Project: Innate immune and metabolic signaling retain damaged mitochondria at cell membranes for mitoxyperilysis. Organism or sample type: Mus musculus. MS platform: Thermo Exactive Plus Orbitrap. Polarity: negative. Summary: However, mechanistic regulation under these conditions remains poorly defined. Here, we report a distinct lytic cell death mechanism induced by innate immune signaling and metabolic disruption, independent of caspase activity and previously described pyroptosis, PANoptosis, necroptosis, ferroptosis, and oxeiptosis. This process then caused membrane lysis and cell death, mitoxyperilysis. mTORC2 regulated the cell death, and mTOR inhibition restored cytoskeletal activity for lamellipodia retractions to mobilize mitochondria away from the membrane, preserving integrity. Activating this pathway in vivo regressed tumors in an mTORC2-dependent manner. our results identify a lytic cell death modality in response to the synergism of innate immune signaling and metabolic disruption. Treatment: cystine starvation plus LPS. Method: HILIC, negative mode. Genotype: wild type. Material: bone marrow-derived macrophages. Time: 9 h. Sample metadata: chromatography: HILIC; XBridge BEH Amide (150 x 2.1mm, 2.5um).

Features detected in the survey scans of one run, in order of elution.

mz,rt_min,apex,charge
275.1069,10.97,4.1e4,-
141.0921,10.97,3.3e4,-
746.5354,10.97,2.9e4,-
588.2605,11.01,7.2e5,-
542.3373,11.01,5.8e5,-
590.2574,11.01,4.1e5,-
774.5325,11.01,3.8e5,1
734.5007,11.01,3.2e5,1
164.8380,11.01,2.9e5,-
316.0817,11.01,2.6e5,-
807.5054,11.01,2.3e5,-
75.0084,11.01,1.9e5,-
706.4688,11.01,1.6e5,1
492.3454,11.01,1.2e5,-
334.1328,11.01,9.9e4,-
763.5373,11.01,9.8e4,-
165.0782,11.01,8.9e4,-
275.1033,11.01,8.9e4,-
772.5165,11.01,8.5e4,-
318.0787,11.01,8.1e4,-
802.5640,11.01,6.4e4,-
344.1827,11.01,6.0e4,-
821.5218,11.01,5.0e4,-
309.1077,11.01,4.8e4,-
804.5430,11.01,4.7e4,-
868.4904,11.01,4.4e4,-
320.1136,11.01,2.9e4,-
324.7624,11.01,2.8e4,-
166.8351,11.05,4.3e5,-
528.2853,11.05,4.2e5,1
538.2673,11.05,2.4e5,-
259.1296,11.05,2.1e5,1
201.0549,11.05,1.3e5,-
287.0550,11.05,1.2e5,-
112.0152,11.05,1.1e5,-
846.5077,11.05,9.1e4,1
292.1221,11.05,8.7e4,-
194.0458,11.05,8.4e4,-
450.2624,11.05,8.3e4,-
748.5182,11.05,7.3e4,-
